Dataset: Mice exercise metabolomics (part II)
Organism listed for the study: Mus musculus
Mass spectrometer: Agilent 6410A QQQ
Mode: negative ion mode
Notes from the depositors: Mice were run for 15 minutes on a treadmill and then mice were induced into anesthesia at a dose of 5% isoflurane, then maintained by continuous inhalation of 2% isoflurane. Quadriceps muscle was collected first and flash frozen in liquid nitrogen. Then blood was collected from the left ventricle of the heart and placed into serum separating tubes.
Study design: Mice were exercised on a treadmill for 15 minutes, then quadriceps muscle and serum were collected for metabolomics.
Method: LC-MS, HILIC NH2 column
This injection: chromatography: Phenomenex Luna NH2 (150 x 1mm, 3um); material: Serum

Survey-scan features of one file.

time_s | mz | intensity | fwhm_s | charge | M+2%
496 | 624.066 | 9.2e4 | 36 | 1 | 25
496 | 79.958 | 1.8e4 | 32 | - | -
496 | 1062.117 | 1.3e4 | 27 | 2 | -
496 | 1189.129 | 8.5e3 | 27 | 1 | 12
497 | 124.007 | 3.0e6 | 30 | - | -
497 | 749.081 | 1.6e5 | 35 | 1 | 30
497 | 1001.108 | 3.6e4 | 30 | - | -
497 | 1061.616 | 2.2e4 | 25 | - | -
497 | 374.037 | 2.0e4 | 38 | - | -
498 | 999.111 | 8.2e4 | 31 | - | -
498 | 1124.125 | 8.1e4 | 28 | 1 | 52
498 | 501.048 | 4.5e4 | 38 | - | -
499 | 500.053 | 3.0e4 | 39 | - | -
499 | 1187.131 | 1.5e4 | 27 | 2 | -
499 | 752.080 | 9.8e3 | 36 | - | -
500 | 747.477 | 1.9e4 | 24 | 2 | -
504 | 748.484 | 2.0e4 | 30 | - | -
504 | 734.470 | 5.0e3 | 22 | - | -
508 | 1146.106 | 4.5e3 | 49 | 1 | -
509 | 749.489 | 9.9e3 | 30 | - | -
509 | 1021.092 | 6.3e3 | 50 | - | -
510 | 735.979 | 5.2e3 | 29 | - | -
511 | 166.017 | 1.8e4 | 10 | 1 | 6
514 | 118.051 | 7.4e3 | 21 | - | -
514 | 735.476 | 7.2e3 | 27 | - | -
516 | 646.047 | 4.9e3 | 28 | 1 | 33
518 | 131.083 | 1.1e4 | 22 | - | -
518 | 736.484 | 7.2e3 | 38 | 2 | -
519 | 196.029 | 2.8e4 | 12 | - | -
519 | 152.002 | 1.3e4 | 12 | 1 | 7
521 | 174.088 | 1.1e4 | 23 | - | -
521 | 178.018 | 6.8e3 | 13 | - | -
522 | 271.004 | 2.6e4 | 33 | 1 | 11
523 | 723.478 | 1.6e4 | 27 | 2 | -
524 | 286.978 | 5.6e3 | 34 | - | -
525 | 748.988 | 8.3e3 | 16 | - | -
528 | 737.492 | 6.2e3 | 36 | 2 | -
528 | 710.470 | 4.5e3 | 29 | - | -
532 | 145.063 | 2.1e5 | 25 | 1 | 1
532 | 292.059 | 4.7e3 | 23 | - | -
534 | 128.038 | 6.1e3 | 23 | 1 | -
535 | 724.485 | 1.9e4 | 32 | 2 | -
535 | 127.052 | 1.8e4 | 25 | - | -
542 | 711.478 | 5.7e3 | 36 | 2 | -
543 | 181.967 | 4.4e3 | 40 | - | -
544 | 261.135 | 1.6e4 | 20 | 1 | -
544 | 725.492 | 1.1e4 | 42 | - | -
545 | 207.070 | 9.0e3 | 119 | - | -
547 | 725.995 | 7.2e3 | 37 | - | -
550 | 175.044 | 1.3e4 | 94 | - | -
551 | 712.484 | 4.5e3 | 35 | 2 | -
555 | 980.016 | 4.4e4 | 125 | - | -
555 | 248.973 | 6.5e3 | 83 | - | -
556 | 966.001 | 5.2e3 | 117 | - | -
569 | 524.299 | 4.7e3 | 11 | 1 | -
570 | 247.042 | 2.7e4 | 31 | 1 | 39
571 | 568.268 | 8.4e3 | 10 | 1 | -
572 | 261.057 | 7.4e3 | 33 | 1 | -
576 | 283.086 | 5.1e3 | 14 | - | -
579 | 154.063 | 5.4e4 | 19 | 1 | -
580 | 208.935 | 4.5e3 | 27 | - | -
581 | 247.117 | 8.1e3 | 14 | 1 | -
582 | 131.047 | 2.0e4 | 15 | 1 | -
582 | 202.053 | 6.4e3 | 9 | - | -
583 | 309.083 | 5.2e3 | 9 | - | -
584 | 114.024 | 6.3e3 | 25 | - | -
585 | 298.990 | 8.4e3 | 11 | - | -
585 | 270.977 | 7.2e3 | 12 | - | -
585 | 288.987 | 5.4e3 | 11 | 1 | -
586 | 148.991 | 5.3e3 | 15 | - | -
587 | 221.013 | 4.3e4 | 21 | 1 | 6
591 | 187.043 | 4.6e5 | 26 | 1 | 2
591 | 186.046 | 1.1e5 | 26 | - | -
591 | 115.021 | 1.9e4 | 26 | 1 | -
595 | 355.034 | 4.6e3 | 11 | 1 | -
597 | 293.033 | 2.2e4 | 15 | 1 | 7
597 | 89.025 | 5.5e3 | 20 | - | -
599 | 201.038 | 2.2e4 | 15 | - | -
599 | 386.112 | 5.0e3 | 24 | - | -
599 | 313.048 | 4.4e3 | 26 | 1 | 38
601 | 1010.028 | 2.2e4 | 17 | 1 | 6
602 | 517.193 | 1.2e4 | 15 | 1 | 14
603 | 351.129 | 1.5e4 | 13 | 1 | 4
603 | 779.297 | 5.8e3 | 14 | 1 | 21
604 | 479.237 | 1.7e5 | 13 | 1 | 4
605 | 239.116 | 9.3e5 | 19 | 1 | 1
605 | 501.220 | 1.6e5 | 16 | 1 | 4
606 | 763.324 | 3.5e4 | 15 | 1 | 9
606 | 168.078 | 2.6e4 | 20 | 1 | -
606 | 195.125 | 1.6e4 | 18 | 1 | -
606 | 166.099 | 1.4e4 | 19 | 1 | -
606 | 1025.427 | 9.5e3 | 14 | 1 | 15
610 | 821.282 | 5.6e3 | 19 | 1 | 45
611 | 559.177 | 1.5e4 | 24 | 1 | 36
612 | 297.074 | 5.2e4 | 33 | 1 | 36
613 | 321.118 | 6.2e3 | 17 | - | -
613 | 261.097 | 6.1e3 | 22 | - | -
613 | 232.071 | 4.7e3 | 22 | - | -
616 | 355.032 | 9.7e3 | 25 | - | -
618 | 357.030 | 6.2e3 | 26 | 1 | -
